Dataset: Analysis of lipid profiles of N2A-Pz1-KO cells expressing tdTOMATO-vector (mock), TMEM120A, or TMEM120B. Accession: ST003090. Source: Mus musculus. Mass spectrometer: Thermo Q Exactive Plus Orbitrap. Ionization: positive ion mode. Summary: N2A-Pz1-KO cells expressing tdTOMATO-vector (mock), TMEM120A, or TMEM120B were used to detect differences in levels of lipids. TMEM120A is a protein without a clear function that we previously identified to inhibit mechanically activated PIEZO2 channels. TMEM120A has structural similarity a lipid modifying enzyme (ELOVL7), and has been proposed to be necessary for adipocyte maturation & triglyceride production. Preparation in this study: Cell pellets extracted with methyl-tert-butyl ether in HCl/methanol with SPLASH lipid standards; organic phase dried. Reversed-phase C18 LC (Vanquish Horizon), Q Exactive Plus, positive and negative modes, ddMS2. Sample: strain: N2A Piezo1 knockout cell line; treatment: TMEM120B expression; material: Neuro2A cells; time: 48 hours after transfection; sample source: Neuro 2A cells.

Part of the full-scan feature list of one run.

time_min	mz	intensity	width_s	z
10.76	466.4098	1.4e5	10	1
10.76	401.3409	1.2e5	17	-
10.77	381.3698	5.9e5	11	1
10.77	402.3573	5.0e5	12	1
10.77	387.3286	1.5e5	10	-
10.78	309.2419	4.2e5	11	-
10.78	395.2553	1.8e5	11	1
10.78	498.4148	1.5e5	10	1
10.78	404.2853	8.3e4	8	-
10.79	582.5085	5.7e5	12	1
10.79	526.4460	2.4e5	9	-
10.79	400.3225	2.0e5	12	1
10.79	554.4773	1.2e5	11	1
10.79	418.3390	1.0e5	10	-
10.79	365.3467	9.7e4	10	-
10.80	449.3617	5.2e5	11	1
10.80	477.3932	1.4e5	11	1
10.80	662.4017	9.6e4	12	-
10.80	450.4147	9.6e4	11	1
10.81	466.3287	5.1e5	11	-
10.81	503.3703	1.5e5	10	-
10.81	593.4414	1.4e5	11	1
10.82	478.4461	8.0e5	10	1
10.82	457.3297	2.6e5	12	-
10.82	464.4304	1.7e5	11	1
10.82	452.3739	1.1e5	13	-
10.82	360.3466	9.5e4	11	-
10.82	803.6571	8.9e4	7	1
10.82	433.3677	8.6e4	8	-
10.82	435.3673	8.3e4	11	-
10.82	310.2453	8.3e4	11	-
10.83	439.3196	5.6e5	12	1
10.83	422.3833	3.5e5	11	-
10.83	417.3357	3.2e5	12	-
10.83	492.4617	3.1e5	10	-
10.83	504.4424	2.2e5	9	1
10.83	462.3954	1.6e5	11	1
10.83	360.2739	1.2e5	10	1
10.83	402.2270	1.0e5	88	-
10.83	359.3061	9.5e4	11	-
10.83	527.4494	8.8e4	9	-
10.83	680.4859	8.8e4	10	-
10.83	368.4245	1.5e5	13	1
10.83	467.3321	1.4e5	9	-
10.83	518.4577	1.1e5	11	1
10.84	491.3297	1.3e5	12	-
10.84	557.3402	9.8e4	13	-
10.85	434.3639	2.6e5	11	-
10.85	438.3231	1.5e5	11	-
10.85	571.4284	1.4e5	10	2
10.85	564.4016	1.3e5	12	-
10.85	493.4652	1.1e5	9	-
10.87	490.3264	4.6e5	12	-
10.87	704.4835	2.2e5	12	1
10.88	556.3368	3.2e5	13	-
10.88	470.3508	1.2e5	12	-
10.88	423.3867	8.4e4	11	-
10.89	683.5043	4.3e5	12	1
10.89	512.3082	1.1e5	13	-
10.89	429.2971	2.7e5	14	-
10.89	536.4069	2.3e5	12	1
10.89	448.3626	1.9e5	14	-
10.89	326.2797	1.2e5	10	-
10.89	518.4412	9.1e4	11	-
10.89	578.3187	8.8e4	12	1
10.92	424.3415	1.9e5	11	1
10.92	323.2942	8.5e4	24	-
10.93	436.3782	3.2e5	15	-
10.93	549.4155	9.8e4	12	-
10.93	464.4094	8.6e4	14	1
10.94	487.4465	5.1e5	13	-
10.95	540.3232	1.5e5	13	-
10.95	474.4342	1.7e5	11	-
10.95	554.3390	1.4e5	12	1
10.96	488.4499	1.5e5	12	1
10.96	385.2942	9.7e4	12	-
10.96	355.2837	9.1e4	13	-
10.97	441.3334	1.7e5	14	-
10.97	453.2183	1.2e5	12	-
10.98	386.3987	1.2e5	11	-
10.99	692.4852	6.2e5	11	1
10.99	367.2029	1.9e5	10	1
10.99	527.4024	1.2e5	8	-
10.99	726.5179	1.1e5	12	-
10.99	355.2990	9.6e4	11	-
10.99	390.3209	8.4e4	13	-
11.00	402.3210	3.2e5	11	-
11.00	418.3601	2.5e5	12	-
11.00	407.2765	2.3e5	11	-
11.00	329.2471	9.6e4	10	1
11.00	506.4565	9.6e4	15	-
11.00	427.3315	8.6e4	11	1
11.01	708.5165	2.5e5	12	1
11.01	373.2109	1.4e5	11	1
11.01	374.3050	1.1e5	11	1
11.02	437.3814	9.8e4	14	-
11.02	367.2814	8.7e4	16	-
11.02	583.3794	8.3e4	13	-
11.02	450.3783	3.2e5	13	1
11.02	504.4617	1.4e5	11	1
